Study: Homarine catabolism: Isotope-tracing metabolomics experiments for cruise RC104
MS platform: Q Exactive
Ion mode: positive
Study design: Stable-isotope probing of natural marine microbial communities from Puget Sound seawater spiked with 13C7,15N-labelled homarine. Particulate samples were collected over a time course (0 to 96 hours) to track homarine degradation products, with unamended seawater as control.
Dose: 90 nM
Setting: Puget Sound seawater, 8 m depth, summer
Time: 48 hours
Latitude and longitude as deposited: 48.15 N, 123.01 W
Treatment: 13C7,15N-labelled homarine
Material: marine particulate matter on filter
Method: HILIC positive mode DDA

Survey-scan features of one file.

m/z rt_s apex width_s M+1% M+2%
126.0662 378 7.8e4 27 - -
285.1999 378 3.9e4 98 - -
147.0914 378 3.8e4 49 - -
279.1589 378 1.9e4 9 - -
123.6483 378 1.3e4 18 - -
134.1175 379 6.4e4 42 - -
250.0508 379 2.5e4 84 - -
261.1207 379 2.4e4 31 - -
198.1277 379 2.4e4 16 - -
165.1466 380 2.2e4 26 - -
371.3263 380 1.8e4 28 - -
101.0552 380 1.7e4 7 - -
244.2632 380 1.7e4 17 - -
94.5460 381 2.9e4 39 - -
211.1076 381 2.2e4 18 - -
99.0715 381 1.8e4 7 - -
208.1695 381 1.8e4 29 - -
306.1807 381 1.7e4 13 - -
298.1507 381 1.5e4 21 - -
178.0610 383 3.8e4 17 - -
384.4025 383 2.5e4 28 - -
385.1465 383 2.1e4 6 - -
60.0582 383 1.9e4 19 - -
178.0895 383 1.9e4 8 - -
121.0722 384 7.1e4 14 - -
240.1452 384 5.2e4 27 - -
124.0412 384 3.9e4 9 - -
240.1421 384 3.0e4 62 - -
217.1069 384 2.0e4 18 - -
220.1695 384 1.2e4 31 - -
67.0298 384 9.2e3 12 - -
102.0666 385 3.8e4 17 - -
111.0556 385 2.1e4 111 - -
246.1447 385 2.0e4 84 - -
212.1491 385 1.8e4 11 - -
428.2752 385 1.7e4 12 - -
165.0621 386 4.1e4 23 - -
189.1232 386 1.7e4 24 - -
220.1177 386 1.3e4 22 - -
84.0579 388 3.6e4 5 - -
189.0733 388 2.4e4 13 - -
162.1276 388 2.4e4 77 - -
192.9444 388 2.2e4 21 - -
202.1072 388 1.5e4 14 - -
316.1880 388 1.3e4 10 - -
151.0963 388 1.3e4 23 - -
224.1643 388 1.3e4 15 - -
87.0558 388 1.1e4 35 - -
213.0937 388 9.8e3 23 - -
708.5105 388 9.7e3 24 - -
174.1124 389 5.3e4 32 - -
324.2165 389 1.6e4 11 - -
355.3680 389 1.3e4 21 - -
289.0403 389 1.2e4 15 - -
275.1750 389 1.1e4 11 - -
258.2789 389 9.7e3 15 - -
245.0952 389 9.1e3 20 - -
316.2842 389 8.0e3 14 - -
151.0115 390 1.4e4 12 - -
313.1754 390 1.1e4 14 - -
165.1386 390 1.0e4 52 - -
247.1650 390 9.6e3 17 - -
174.1363 392 3.2e4 7 - -
179.1623 392 1.5e4 48 - -
274.1216 392 1.4e4 17 - -
93.0344 392 1.2e4 8 - -
218.1386 393 1.6e4 27 - -
228.1229 393 1.0e4 14 - -
242.1577 393 8.5e3 30 - -
191.1752 394 1.7e4 19 - -
193.1335 394 1.3e4 74 - -
188.0242 394 1.3e4 17 - -
392.2870 394 1.2e4 17 - -
164.0351 394 1.0e4 19 - -
127.0324 394 9.4e3 22 - -
237.0868 394 8.1e3 28 - -
84.0579 396 3.0e4 16 - -
225.9366 396 1.6e4 28 - -
95.0495 396 1.3e4 17 - -
409.2256 396 1.2e4 23 - -
148.0392 396 1.1e4 48 - -
228.2069 396 7.9e3 22 - -
168.1229 396 7.8e3 48 - -
182.1023 397 1.5e4 22 - -
104.0372 397 1.4e4 49 - -
181.1626 397 1.0e4 25 - -
199.9838 397 9.9e3 28 - -
400.2438 397 9.3e3 41 - -
304.2478 397 8.1e3 13 - -
192.1018 399 8.8e3 36 - -
243.2066 400 1.4e4 39 - -
288.2894 400 1.3e4 27 - -
144.0807 400 1.0e4 20 - -
146.1083 400 9.4e3 13 - -
73.5324 400 8.9e3 36 - -
229.1990 400 8.4e3 76 - -
101.0794 400 7.8e3 35 - -
158.0964 400 7.7e3 55 - -
124.0412 402 6.2e4 20 - -
140.9592 402 4.6e4 23 - -
